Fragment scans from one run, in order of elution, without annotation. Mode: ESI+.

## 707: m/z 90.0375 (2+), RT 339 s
58.5570:9 58.8047:5 59.6799:8 60.8373:9 60.9680:7 61.2301:6 61.4941:8 62.2019:10 62.2974:8 74.9945:10 78.3571:12 84.6614:7 84.6664:8 87.9444:6 88.4590:8 90.0376:100 94.4011:6 100.6894:5

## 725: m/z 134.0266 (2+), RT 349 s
58.4338:5 58.9957:31 60.8386:6 60.9682:7 61.0113:7 61.2288:6 62.2034:6 62.2959:5 62.8414:7 62.9103:6 69.8908:7 78.3551:6 84.6643:9 86.8216:6 88.0220:100 88.4552:5 100.6414:7 134.0266:9

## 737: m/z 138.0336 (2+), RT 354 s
59.8066:13 60.0608:16 60.4473:17 61.0024:34 61.7610:15 62.2037:19 62.2989:13 63.5331:14 65.5246:17 69.8926:13 70.2905:12 71.7362:12 78.3574:16 84.6662:20 88.4583:18 91.0258:100 115.5372:14 133.9948:15

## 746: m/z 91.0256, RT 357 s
60.9692:6 61.0023:77 62.0148:26 69.8917:8 91.0258:100

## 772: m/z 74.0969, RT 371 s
58.3110:5 58.6795:7 61.0993:7 62.2976:7 62.7060:5 62.8422:8 74.0970:100

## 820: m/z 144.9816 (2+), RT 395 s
56.7524:9 57.9419:9 60.7064:15 62.9297:100 62.9787:11 69.8647:11 73.4454:9 78.3253:10 82.1297:10 84.6667:15 88.4547:17 90.9642:10 91.9701:10 100.6440:13 121.9663:90 126.0946:10 148.4926:9 157.2568:11

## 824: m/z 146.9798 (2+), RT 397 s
58.4327:22 59.1029:23 60.3195:24 61.7604:24 62.2050:29 62.5692:31 64.9279:83 67.1606:33 69.0340:58 69.8941:22 78.3251:29 78.3577:27 79.9008:29 84.6694:34 88.4578:34 88.8608:24 123.9648:100 139.7592:23

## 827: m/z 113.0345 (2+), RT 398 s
55.9650:4 60.8395:5 61.0995:5 61.8930:5 62.2051:8 62.5695:5 62.7066:6 63.8111:5 64.0914:5 69.8917:6 70.0294:88 78.3564:9 84.6656:6 95.0244:6 96.0083:50 100.6449:6 113.0347:100 133.9946:5

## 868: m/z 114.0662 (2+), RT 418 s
59.3013:4 62.2046:6 62.7069:4 64.6602:4 66.2612:5 67.6158:5 69.0704:5 72.0450:4 78.3553:6 82.1311:4 84.6700:4 86.0717:8 88.4578:6 93.0240:4 96.0809:6 100.6402:5 114.0664:100 133.9918:6

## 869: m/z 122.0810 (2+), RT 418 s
56.0502:100 56.4011:36 61.1655:36 62.2041:53 62.5702:46 62.7292:38 62.9133:39 63.2538:47 63.8113:42 64.0929:39 65.0921:38 78.3571:72 84.6668:56 87.7186:35 88.4556:38 88.4608:40 100.6457:56 133.9936:51

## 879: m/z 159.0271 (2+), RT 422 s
58.6786:27 61.2313:34 61.3628:21 61.7593:25 62.0850:22 62.7288:21 69.8915:22 78.3551:20 83.8983:20 84.6670:35 88.4550:21 88.4600:31 88.8591:20 89.7864:24 100.6465:27 115.5363:22 129.5406:21 159.0275:100

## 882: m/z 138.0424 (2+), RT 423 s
55.0297:34 56.0332:33 59.8071:16 60.3195:18 60.9685:20 63.2552:18 67.6149:17 78.3567:19 83.0434:20 84.6668:22 88.4571:31 90.4929:16 95.0435:51 100.6456:16 110.0350:40 111.0312:20 111.0385:100 120.0393:91

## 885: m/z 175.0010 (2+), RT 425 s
51.9161:53 57.1056:59 58.5563:50 60.3182:53 61.4952:51 62.2058:52 62.7067:60 63.8105:77 69.8930:71 78.3254:64 78.3576:100 81.1178:70 84.6685:54 88.4587:76 89.7860:59 115.5375:73 119.9124:50 133.9960:58

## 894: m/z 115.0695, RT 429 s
62.0850:17 62.0935:15 69.8929:17 87.0751:18 115.0701:100

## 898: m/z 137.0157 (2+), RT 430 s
55.0297:37 59.9340:7 60.3178:6 61.7616:6 62.5663:6 62.5699:8 67.0298:12 69.8656:6 69.8920:6 78.3579:6 82.0406:34 84.6705:7 91.6873:7 92.0248:6 94.0404:47 100.6446:8 110.0352:100 119.0354:73

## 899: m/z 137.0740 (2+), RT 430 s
55.0298:46 57.8259:7 60.1889:7 60.3179:7 62.2062:7 64.0914:9 67.0297:14 68.8551:7 78.3548:7 82.0404:37 84.6700:7 92.0246:12 92.4166:6 94.0404:53 110.0351:100 112.0502:10 119.0354:81 128.0457:7

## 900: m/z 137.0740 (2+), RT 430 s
55.0297:41 67.0297:14 82.0405:34 83.0245:4 92.0245:9 94.0404:53 110.0351:100 112.0507:9 119.0353:78 128.0456:7

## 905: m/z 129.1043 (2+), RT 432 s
51.2521:5 57.0526:8 60.4472:7 62.1618:5 62.2044:6 63.1146:6 63.1180:6 63.5308:6 65.5281:5 69.8929:6 78.3597:7 88.4584:8 98.0777:12 100.0935:8 101.0697:13 111.0813:63 129.1046:100 139.1061:5

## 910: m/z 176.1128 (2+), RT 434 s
59.4280:2 62.2044:3 62.7060:3 69.8926:2 78.3557:4 84.6696:2 98.0782:3 100.0939:3 100.6453:2 111.0813:23 129.1047:100 140.0794:4 157.2550:3 158.0906:2 176.1130:5

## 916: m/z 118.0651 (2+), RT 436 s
58.4331:46 59.0510:44 62.0836:38 62.4327:35 62.7067:55 69.8939:37 78.3578:80 84.6666:39 87.0467:47 88.4581:52 95.0495:75 95.9270:34 105.0454:39 115.5340:34 118.0653:100 123.7072:36 125.3563:34 133.9902:40

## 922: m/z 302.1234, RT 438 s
56.9280:15 62.0872:13 76.9716:14 82.9513:13 137.0452:15 155.1662:15 187.1602:12 212.2563:100

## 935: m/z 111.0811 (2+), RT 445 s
55.0369:17 57.0527:33 61.2305:21 62.2048:18 62.2980:18 62.5690:22 62.7297:17 62.9789:17 64.0909:18 66.4826:17 69.8917:21 78.3544:18 78.3592:16 81.9572:19 88.4585:18 89.7860:19 101.0695:51 111.0810:100

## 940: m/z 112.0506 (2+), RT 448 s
58.6806:3 59.3004:3 60.5766:3 61.2316:3 61.8939:3 62.2035:4 65.3795:3 67.7722:3 69.0454:13 78.3551:4 78.3598:4 85.9374:3 88.4592:4 93.1507:3 94.0403:7 95.0244:34 100.6448:4 112.0507:100

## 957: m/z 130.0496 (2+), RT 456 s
56.0502:9 57.0707:16 60.0620:5 60.5780:7 61.4950:5 62.2062:7 62.5669:5 62.9788:6 64.0914:5 69.8922:6 70.7775:6 74.0970:9 78.3579:9 78.3873:5 84.0449:100 84.6676:7 88.4600:6 130.0498:8

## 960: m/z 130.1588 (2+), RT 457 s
56.0503:9 57.0705:34 61.7613:8 62.2047:10 62.2976:9 62.7284:8 62.8419:10 66.8592:9 69.8933:10 74.0970:17 78.3551:10 84.0449:100 84.6662:13 88.4580:8 89.7880:8 91.2058:8 100.6415:9 130.1590:40

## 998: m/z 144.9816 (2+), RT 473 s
57.2262:17 60.3186:21 61.2287:21 61.3620:21 61.4956:20 62.0839:18 62.2061:33 62.8418:24 62.9297:100 69.8934:29 78.3599:27 78.3898:18 84.6683:29 96.9693:17 100.6469:27 115.5411:18 121.9662:91 125.9973:19

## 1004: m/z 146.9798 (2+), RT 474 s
58.4339:44 60.4468:59 61.0992:40 62.0874:52 62.2064:44 62.9788:44 64.9279:95 66.5606:40 69.0342:49 69.8930:58 78.3568:81 83.3707:43 84.6695:61 88.4568:51 115.5386:54 123.9643:100 133.9958:42 157.2560:48

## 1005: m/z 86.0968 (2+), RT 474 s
55.7223:17 58.0659:23 58.3098:24 60.4474:19 60.7065:35 62.0856:22 62.2059:28 63.8085:22 64.2329:23 64.5180:28 69.8877:18 69.8938:23 70.6670:21 78.3547:25 78.3591:25 84.2305:20 86.0968:100 88.4564:20

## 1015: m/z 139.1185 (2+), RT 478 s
56.4013:15 61.2297:30 61.3613:16 62.2065:20 62.7048:14 63.8103:17 67.3120:14 68.4629:13 69.8921:19 73.4730:14 78.3584:17 84.6701:21 88.4570:19 89.3299:16 92.1108:100 133.9290:14 133.9974:19 157.2551:15

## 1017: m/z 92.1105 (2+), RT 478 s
52.2452:37 56.8692:46 59.3008:43 59.3631:40 60.7079:43 60.9684:47 62.1623:69 62.2040:41 62.2069:49 62.7288:41 64.6595:43 64.6636:40 78.3548:59 78.3593:48 84.6705:58 88.4599:53 92.1107:100 100.6460:50

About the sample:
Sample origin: Mus musculus
Mass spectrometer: Thermo Q Exactive Orbitrap
Study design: Mouse pups with oxygen-induced retinopathy were given L-serine or vehicle by intraperitoneal injection from postnatal day 12 to 16. Retinas were collected at postnatal day 17 for metabolomics to test how serine supplementation changes retinal metabolism.
Sample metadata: material: retina; time: postnatal day 17; health: oxygen-induced retinopathy; dose: 0.6 ug/g body weight; strain: C57BL/6J; treatment: L-serine
Study: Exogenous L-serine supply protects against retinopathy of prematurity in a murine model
